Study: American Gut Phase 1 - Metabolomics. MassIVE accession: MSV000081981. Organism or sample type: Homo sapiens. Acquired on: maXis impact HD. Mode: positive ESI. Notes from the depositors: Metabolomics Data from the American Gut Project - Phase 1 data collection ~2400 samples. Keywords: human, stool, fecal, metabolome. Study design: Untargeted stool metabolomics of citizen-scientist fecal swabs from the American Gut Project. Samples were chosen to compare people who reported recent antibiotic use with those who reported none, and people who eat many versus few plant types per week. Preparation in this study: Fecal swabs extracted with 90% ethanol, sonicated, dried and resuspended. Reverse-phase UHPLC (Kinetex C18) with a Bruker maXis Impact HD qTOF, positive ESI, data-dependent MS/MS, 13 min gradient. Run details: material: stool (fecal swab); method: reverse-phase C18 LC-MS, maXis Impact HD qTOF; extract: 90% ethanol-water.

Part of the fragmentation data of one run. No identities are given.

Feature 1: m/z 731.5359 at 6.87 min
89.0592: 5, 133.0869: 6, 177.1102: 3, 184.0718: 9, 255.2307: 100, 256.2344: 17, 713.5152: 4, 731.5331: 14

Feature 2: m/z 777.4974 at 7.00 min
132.1043: 2, 132.8504: 2, 133.0817: 2, 149.1332: 3, 171.1355: 16, 172.1440: 3, 173.1439: 3, 185.1323: 2,
188.1438: 2, 221.1377: 3, 255.2204: 2, 418.3323: 2, 464.2747: 2, 479.3411: 2, 481.3350: 5, 541.3542: 5,
568.0428: 2, 597.3871: 3, 599.3477: 2, 599.3884: 2, 601.3981: 4, 640.4046: 2, 657.3975: 3, 661.3966: 5,
699.4293: 2, 717.4118: 3, 718.4170: 3, 719.4409: 4, 721.4077: 10, 721.4557: 3, 722.4238: 4, 773.5305: 4,
774.5516: 8, 775.0145: 3, 775.4973: 4, 777.4986: 100

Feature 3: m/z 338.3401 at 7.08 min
83.0837: 30, 95.0842: 35, 97.0989: 38, 99.0793: 24, 111.1144: 47, 125.0924: 30, 125.1326: 26, 146.9897: 28,
147.1179: 39, 149.1374: 39, 157.1362: 23, 165.1691: 30, 181.1543: 18, 198.1841: 32, 199.1868: 20, 211.0590: 25,
211.2067: 24, 217.1052: 27, 239.0286: 22, 240.2300: 23, 241.1622: 32, 259.1471: 25, 268.2690: 48, 268.3052: 100,
277.2495: 56, 279.2379: 47, 303.3072: 36, 311.1880: 31, 321.3144: 23, 335.1447: 34, 336.2445: 25, 336.3066: 66

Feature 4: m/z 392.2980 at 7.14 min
120.0817: 12, 121.0982: 5, 123.1142: 4, 133.0817: 4, 145.9900: 5, 167.0871: 3, 205.1188: 5, 211.1271: 5,
223.0476: 3, 227.1979: 100, 228.2018: 16, 230.9645: 4, 239.0963: 4, 247.1638: 5, 251.1787: 4, 273.2470: 4,
321.2489: 4, 334.2708: 4, 347.1079: 5, 353.2772: 4, 372.3138: 3, 376.1606: 6, 376.2984: 3, 376.8722: 4

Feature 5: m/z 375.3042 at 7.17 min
107.0707: 8, 119.0841: 7, 142.0737: 5, 183.1733: 7, 189.0653: 9, 197.1167: 6, 227.2002: 100, 228.2097: 6,
299.2175: 6, 322.1544: 6, 325.3190: 5, 337.1452: 6, 339.2558: 6, 339.2836: 7, 355.1656: 10, 357.7527: 10,
361.2639: 6

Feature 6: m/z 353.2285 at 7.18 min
86.0951: 6, 90.0562: 9, 110.1051: 4, 113.0764: 10, 132.1014: 9, 159.1247: 7, 165.1521: 6, 285.2604: 6,
292.3029: 5, 294.2588: 7, 295.9044: 9, 296.2710: 5, 299.2522: 7, 313.2881: 9, 331.2905: 10, 336.3030: 6,
351.2682: 11, 353.2263: 100

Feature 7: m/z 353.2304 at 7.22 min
90.0558: 10, 99.0644: 6, 108.0913: 7, 113.0765: 20, 123.1093: 11, 131.0901: 10, 132.0791: 7, 161.0970: 6,
165.1608: 9, 212.2047: 6, 233.2134: 7, 237.1332: 5, 251.1944: 10, 296.2849: 6, 321.0796: 7, 325.2006: 10,
331.2921: 14, 332.0698: 6, 335.2845: 12, 346.9865: 8, 351.1573: 10, 351.2522: 6, 353.2267: 100

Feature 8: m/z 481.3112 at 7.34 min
81.0693: 3, 83.0830: 4, 89.0581: 26, 95.0824: 3, 116.0723: 3, 125.0973: 4, 133.0864: 11, 145.0971: 3,
165.1083: 4, 172.1105: 4, 176.8325: 3, 192.0281: 3, 199.1089: 3, 211.1636: 3, 221.1395: 6, 227.1402: 3,
237.1480: 4, 243.1673: 3, 268.2681: 4, 269.2473: 4, 283.2605: 100, 284.2696: 10, 309.1931: 7, 333.2197: 3,
334.3185: 5, 391.7459: 5, 396.2871: 4, 427.3604: 3, 478.3811: 4, 479.2568: 6, 479.3371: 57, 481.3121: 65

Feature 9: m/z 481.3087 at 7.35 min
80.0509: 8, 87.0412: 12, 89.0549: 6, 97.0971: 7, 102.0665: 8, 124.0805: 10, 131.0721: 8, 133.0876: 18,
134.0841: 6, 137.1328: 7, 151.1496: 6, 173.0204: 7, 175.1485: 7, 177.1108: 8, 191.1812: 6, 199.1228: 10,
199.1735: 6, 219.1289: 6, 225.1786: 8, 239.1744: 7, 257.8164: 11, 283.2632: 100, 284.2645: 47, 351.2507: 15,
405.3278: 6, 414.2921: 6, 421.3730: 6, 435.3718: 8, 461.3290: 6, 464.3788: 9, 464.4119: 5, 470.8076: 6,
478.3496: 7, 479.3325: 68, 481.3079: 90

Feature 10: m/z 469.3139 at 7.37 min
80.0553: 4, 83.0828: 5, 89.0590: 10, 109.0980: 5, 111.1190: 4, 116.9408: 4, 130.0619: 9, 141.0950: 6,
147.1178: 4, 166.0847: 6, 177.1068: 4, 184.1554: 7, 188.0677: 15, 205.0944: 5, 209.1089: 4, 218.1619: 3,
233.2258: 4, 239.2197: 5, 283.2627: 24, 284.2636: 15, 291.1902: 3, 301.2006: 4, 341.2444: 5, 361.7919: 4,
363.1645: 4, 369.3318: 3, 407.2629: 4, 410.3250: 4, 446.8936: 4, 466.2463: 4, 466.3839: 8, 467.1249: 4,
467.2990: 14, 467.3753: 5, 467.6514: 5, 469.3128: 100

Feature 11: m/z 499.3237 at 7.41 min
79.0560: 5, 85.0980: 3, 99.1174: 3, 109.1068: 4, 121.1040: 7, 123.1124: 3, 130.0703: 3, 149.0940: 3,
149.1328: 13, 175.1404: 5, 176.9471: 4, 177.1679: 3, 191.1417: 3, 194.1564: 3, 201.1584: 3, 205.1984: 9,
214.1047: 3, 242.1741: 3, 255.2330: 3, 261.1800: 3, 261.2566: 8, 262.2545: 3, 273.1643: 4, 283.1705: 3,
283.2595: 3, 307.1733: 4, 321.2806: 6, 369.2100: 3, 378.3106: 3, 391.2851: 3, 441.3124: 5, 451.3671: 5,
455.3692: 4, 497.2624: 4, 497.3394: 21, 499.3248: 100

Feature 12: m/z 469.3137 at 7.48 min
93.0706: 1, 111.1144: 2, 132.0859: 2, 133.0837: 2, 144.0762: 2, 153.1626: 2, 159.0917: 3, 160.0737: 1,
170.0618: 1, 173.1332: 2, 177.0689: 2, 188.0686: 7, 201.9392: 2, 205.0928: 2, 207.0646: 1, 229.0410: 2,
239.2305: 2, 243.0871: 2, 271.2430: 2, 281.1882: 1, 286.8512: 2, 305.2398: 2, 309.2804: 4, 323.1281: 1,
344.1896: 2, 370.1098: 2, 423.3243: 2, 428.3630: 2, 455.3273: 2, 466.2858: 2, 466.3636: 3, 466.4333: 2,
467.2340: 2, 467.3238: 4, 467.6874: 2, 469.3147: 100
